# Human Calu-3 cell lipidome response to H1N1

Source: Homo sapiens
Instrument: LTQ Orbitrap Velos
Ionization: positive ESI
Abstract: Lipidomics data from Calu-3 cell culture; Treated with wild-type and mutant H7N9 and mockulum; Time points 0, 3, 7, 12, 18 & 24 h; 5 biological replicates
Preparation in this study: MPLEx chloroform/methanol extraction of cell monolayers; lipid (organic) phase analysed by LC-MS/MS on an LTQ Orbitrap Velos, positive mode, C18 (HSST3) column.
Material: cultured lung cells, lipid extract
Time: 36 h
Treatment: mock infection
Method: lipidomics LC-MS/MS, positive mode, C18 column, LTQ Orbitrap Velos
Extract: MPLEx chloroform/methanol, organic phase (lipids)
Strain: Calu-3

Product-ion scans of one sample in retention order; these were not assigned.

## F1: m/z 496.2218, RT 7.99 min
strong (>30%): 370.186 440.131 314.123
medium (5-30%): 181.026 439.127 313.119 311.257 284.112 127.015 195.042 182.029 369.183 364.021 211.072 179.047 283.110 104.107
weak (<5%): 384.069

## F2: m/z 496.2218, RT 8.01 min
strong (>30%): 440.115
medium (5-30%): 478.161 439.139 479.201 311.268 370.255
weak (<5%): 487.510 369.093 436.218 415.958

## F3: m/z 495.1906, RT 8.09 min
strong (>30%): 439.088
medium (5-30%): 369.156 495.190
weak (<5%): 439.762

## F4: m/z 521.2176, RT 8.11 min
strong (>30%): 502.997 463.256 504.296 423.284
medium (5-30%): 465.057 512.759 474.044 491.228 403.173 395.112 461.085 485.345 477.070 461.762 489.165 505.125 480.320 347.075

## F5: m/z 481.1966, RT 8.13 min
strong (>30%): 481.201 425.139 371.188 424.136
medium (5-30%): 370.186 315.125 314.123 369.182 181.026 313.120 163.052 423.132 182.029 111.021
weak (<5%): 179.047 183.030 193.062 285.115

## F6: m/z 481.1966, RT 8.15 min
strong (>30%): 424.132 464.175 425.128
medium (5-30%): 423.170 370.309 371.178 463.197
weak (<5%): 369.241 462.503 426.204

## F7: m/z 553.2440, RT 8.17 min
strong (>30%): 495.186 535.206
medium (5-30%): 311.241 536.394 479.271 493.004 480.260
weak (<5%): 494.196 512.131 464.176 490.223 497.024 506.121 474.049 509.605

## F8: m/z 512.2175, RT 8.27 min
strong (>30%): 495.222 494.398
medium (5-30%): 184.069 452.288 476.276 468.520 448.349 453.328
weak (<5%): 400.055 440.167 465.521 425.125 467.379 402.305 426.985 477.123 503.798 454.271

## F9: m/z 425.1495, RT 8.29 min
strong (>30%): 407.105
medium (5-30%): 365.152 408.048 393.190 367.201 381.013 416.356 390.286 383.915 219.153 395.321 389.252 412.455 269.151 372.460 369.165 324.175
weak (<5%): 337.283

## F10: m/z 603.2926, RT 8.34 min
strong (>30%): 361.219 269.143 287.197 585.266
medium (5-30%): 316.976 441.252 335.052 259.127 189.135
weak (<5%): 154.999 409.177 522.981 529.415 449.110 299.094 343.354 401.168 541.020

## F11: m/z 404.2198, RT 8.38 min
strong (>30%): 386.291 344.125 243.179 362.764
medium (5-30%): 274.177 284.185 362.115 298.019 359.975 387.329 206.123 372.241 339.071 129.095 147.040 315.866 181.213 191.177

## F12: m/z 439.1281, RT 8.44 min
strong (>30%): 313.096
medium (5-30%): 383.173 421.076 283.166 324.939 195.038
weak (<5%): 379.174 179.085 394.962 422.121 326.939 376.984 227.126 314.145 409.171 397.248

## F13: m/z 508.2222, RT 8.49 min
strong (>30%): 463.174
medium (5-30%): 490.145 447.972 122.052 445.969 491.144 448.919 450.240 444.937
weak (<5%): 499.126 438.182 472.099 486.124 465.186 473.173 279.987 322.104 480.929

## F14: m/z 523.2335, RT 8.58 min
strong (>30%): 505.070 463.082 465.108 338.245
medium (5-30%): 385.302 505.932 479.227 337.369 463.717 461.382 465.768 425.248 493.043 480.260 486.973 467.236
weak (<5%): 407.315 446.956

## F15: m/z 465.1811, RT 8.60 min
strong (>30%): 331.130 433.154 387.193 377.091
medium (5-30%): 409.110 465.176 369.182 321.029 117.010 408.105 181.026
weak (<5%): 313.120 277.013 353.045 447.169 275.008 175.015 231.078

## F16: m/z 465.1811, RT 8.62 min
strong (>30%): 433.109 387.166 409.099
medium (5-30%): 408.093
weak (<5%): 331.144 377.073 433.997

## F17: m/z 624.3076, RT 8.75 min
strong (>30%): 479.181 465.149
medium (5-30%): 606.251 564.019 587.721 607.306
weak (<5%): 615.124 543.914 518.950 295.198 369.053 495.300 480.446 562.032 526.196 548.920 579.457 542.181

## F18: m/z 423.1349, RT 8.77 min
strong (>30%): 405.166 313.070 211.106 362.993
medium (5-30%): 391.288 414.663 365.235 406.180 378.843 367.158 283.202 382.023 335.026 363.776 156.037 387.298 343.216 346.986

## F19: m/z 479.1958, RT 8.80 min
strong (>30%): 423.103
medium (5-30%): 369.187 424.092

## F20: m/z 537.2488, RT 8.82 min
strong (>30%): 520.162 479.187 403.145
medium (5-30%): 504.151 519.452 282.015 518.536 281.009
weak (<5%): 440.293 477.500 505.279 469.119 439.247 461.118 493.326 501.323 481.190 496.127

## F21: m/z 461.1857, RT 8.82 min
strong (>30%): 405.122
medium (5-30%): 461.184 349.060 273.029

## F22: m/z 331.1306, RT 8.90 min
strong (>30%): 275.009 174.930 231.045
medium (5-30%): 313.188 227.008 252.904 180.989
weak (<5%): 254.966 203.054 83.115 286.769 108.046 314.015 271.079

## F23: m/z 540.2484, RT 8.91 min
strong (>30%): 495.190 439.128 369.182
medium (5-30%): 313.120
weak (<5%): 195.041 283.109 181.026

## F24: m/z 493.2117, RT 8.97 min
strong (>30%): 369.182 437.148 493.211 181.026 313.120
medium (5-30%): 283.109 125.036 193.062 177.067 207.078 227.046
weak (<5%): 381.085 257.058 339.170 239.046 175.016 147.116

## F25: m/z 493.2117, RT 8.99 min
strong (>30%): 437.152
medium (5-30%): 493.206 369.138
weak (<5%): 475.108 433.126 438.157

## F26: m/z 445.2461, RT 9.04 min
strong (>30%): 429.134 427.191 428.254 385.079
medium (5-30%): 403.878 364.862 383.806 371.168 378.897 357.416 363.047 437.524 197.036 328.163 401.042 429.774 400.280 386.985

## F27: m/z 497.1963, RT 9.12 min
strong (>30%): 441.072 479.202 399.171
medium (5-30%): 440.195 480.160 437.050 419.125 488.112 465.332 368.981 439.184 312.217 436.393
weak (<5%): 227.127 423.171 488.762 452.982 311.199

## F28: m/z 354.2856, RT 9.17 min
strong (>30%): 103.077 175.054 337.218
medium (5-30%): 336.234

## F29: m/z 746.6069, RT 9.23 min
strong (>30%): 728.773 184.014 729.576 728.001 605.712 561.657 686.410
medium (5-30%): 339.357 648.728 718.924 715.023 701.234 710.635 685.693 692.255 659.380 716.593 687.201

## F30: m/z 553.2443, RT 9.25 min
strong (>30%): 535.193 495.236
medium (5-30%): 536.075 311.261 473.159 490.407 508.953 512.224 477.013
weak (<5%): 496.185 497.162 470.184 526.966 465.405 455.789 493.942 517.260 479.217

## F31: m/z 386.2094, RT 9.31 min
strong (>30%): 369.089
medium (5-30%): 367.931 326.052 341.767 377.293
weak (<5%): 297.273 283.083 354.242 323.930 350.181 255.132 327.038 247.147 344.217 300.891 370.187 356.126

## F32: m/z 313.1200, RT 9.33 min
strong (>30%): 256.984
medium (5-30%): 193.041 83.028 204.972 174.949 295.165 226.995 183.058 239.071 267.102 201.107 231.164
weak (<5%): 105.099 207.042 235.078 281.258 148.948 277.242

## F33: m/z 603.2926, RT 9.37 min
strong (>30%): 361.283 269.197 287.227 585.272
medium (5-30%): 317.102 441.303 335.124 543.041 586.112 465.426 189.191
weak (<5%): 567.372 259.316 203.220 594.401 449.254 541.108 154.972

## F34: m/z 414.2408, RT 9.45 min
strong (>30%): 369.183
medium (5-30%): 396.179 397.004 354.303
weak (<5%): 325.355 313.192 338.014

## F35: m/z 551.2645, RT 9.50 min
strong (>30%): 493.262 533.437 534.265
medium (5-30%): 491.192 532.431 453.330 515.380 454.429 492.051 463.928 519.388 543.196 506.741 475.019 495.245 351.248 439.265 489.879

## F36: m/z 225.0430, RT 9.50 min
strong (>30%): 105.034
medium (5-30%): 209.028 211.008 197.096 147.044
weak (<5%): 207.174 165.055 123.117 109.101 166.957 95.086 179.179

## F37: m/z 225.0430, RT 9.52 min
strong (>30%): 209.066 207.117
medium (5-30%): 105.038 208.033 189.211 181.126
weak (<5%): 183.190 151.195 111.094 197.127 169.128 141.060 163.984 193.184

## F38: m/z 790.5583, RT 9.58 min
strong (>30%): 605.678
medium (5-30%): 773.604 772.843 772.119 606.414 782.604 692.052
weak (<5%): 661.336 529.373 617.425 690.474 730.168 747.830 781.815 707.119 389.067 692.700 665.267

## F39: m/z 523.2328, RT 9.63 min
strong (>30%): 505.195 338.252 465.259 385.362
medium (5-30%): 463.054 337.264 425.231
weak (<5%): 175.104 506.019 506.983 463.917 418.298 514.555 493.201 477.233 481.829 365.175 447.106

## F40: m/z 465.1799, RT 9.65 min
strong (>30%): 433.137 387.187
medium (5-30%): 409.090
weak (<5%): 331.088 377.127 447.052 424.133

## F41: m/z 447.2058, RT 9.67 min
strong (>30%): 391.139 353.199
weak (<5%): 297.141 335.069 289.181

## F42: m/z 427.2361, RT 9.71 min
strong (>30%): 269.168
medium (5-30%): 287.170 129.005 409.417 410.335
weak (<5%): 418.896 408.723 315.294

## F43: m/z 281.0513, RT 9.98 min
strong (>30%): 263.232
medium (5-30%): 235.173 105.010 249.191 245.122 164.010 223.895 222.998 215.140 266.958 166.197 136.956 123.098 258.029 169.070 211.171 179.107
weak (<5%): 264.204

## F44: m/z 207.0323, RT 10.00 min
strong (>30%): 129.008
medium (5-30%): 189.217 192.961 91.129 147.061 179.148 151.144 137.113
weak (<5%): 135.145 109.084 166.082 178.104 138.157

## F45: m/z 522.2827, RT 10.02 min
strong (>30%): 504.266 337.267
medium (5-30%): 505.088 417.268
weak (<5%): 449.203 263.307 461.927 424.337

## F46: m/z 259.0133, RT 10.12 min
strong (>30%): 160.967 147.039 241.080
medium (5-30%): 179.004 165.068 217.964 193.017 198.996 229.045 104.125 185.099 231.260 83.018 177.066 242.126 240.109 113.070 215.091

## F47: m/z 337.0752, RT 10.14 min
strong (>30%): 319.069
medium (5-30%): 280.934 263.053 123.066 219.061 254.160 301.197 175.076 277.081 217.052 249.123 292.972 167.068 287.355 193.189 306.988 149.103 291.269

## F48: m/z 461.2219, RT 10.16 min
strong (>30%): 405.170 353.170
medium (5-30%): 443.320 349.124
weak (<5%): 325.262 354.158 401.085 297.131 219.165 444.260 406.318

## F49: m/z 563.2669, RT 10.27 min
strong (>30%): 545.249 546.170 339.257 507.251 503.323
medium (5-30%): 518.963 501.357 475.099 416.175 527.103 535.168 536.504 531.438 504.673 414.386 528.150 490.451 520.081

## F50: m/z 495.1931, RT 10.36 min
strong (>30%): 439.092
medium (5-30%): 369.197 477.090

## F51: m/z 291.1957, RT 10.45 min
strong (>30%): 249.136
medium (5-30%): 259.177 235.059 203.037 273.111
weak (<5%): 201.127 217.212

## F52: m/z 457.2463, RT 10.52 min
strong (>30%): 439.386 438.665 399.336 397.212
medium (5-30%): 440.386 371.205 271.326 424.908 410.463 414.168 367.217 394.249 400.351 356.160 448.311 314.214 322.321 358.130

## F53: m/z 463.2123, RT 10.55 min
strong (>30%): 407.101
medium (5-30%): 351.039 275.008 355.193 354.191
weak (<5%): 407.161 406.162 147.116

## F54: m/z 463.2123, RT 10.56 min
strong (>30%): 407.051
medium (5-30%): 445.209 463.217
weak (<5%): 446.080 406.197 405.215 355.250 403.374 418.429 444.430

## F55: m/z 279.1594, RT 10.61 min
strong (>30%): 205.049 261.269
medium (5-30%): 174.947 223.145 149.081 179.178 237.958 161.019 219.253 221.258 167.026 195.149 157.176 233.140 165.125 159.060 131.073 251.113

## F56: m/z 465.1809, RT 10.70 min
strong (>30%): 433.177 387.176
medium (5-30%): 409.111
weak (<5%): 331.213 446.659 377.170

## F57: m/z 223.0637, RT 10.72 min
strong (>30%): 223.064 207.032 105.034 145.065 209.011 205.101
medium (5-30%): 117.070
weak (<5%): 191.086 210.991 194.073 204.093 164.958 91.054 203.084 196.967

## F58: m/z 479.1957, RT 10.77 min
strong (>30%): 369.182 181.026
medium (5-30%): 447.169 479.195 179.047
weak (<5%): 423.133 149.036 245.093 147.117 193.062 391.107 117.010 163.052

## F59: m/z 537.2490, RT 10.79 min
strong (>30%): 369.182 147.080
medium (5-30%): 155.010 300.062 282.052 416.038 299.061 313.273 149.045 447.171 281.051 403.146 283.053
weak (<5%): 399.307 415.039 359.156 479.197 345.973

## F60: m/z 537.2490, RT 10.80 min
strong (>30%): 479.169
medium (5-30%): 520.137 313.303 403.109 504.034
weak (<5%): 519.137 281.981 281.083
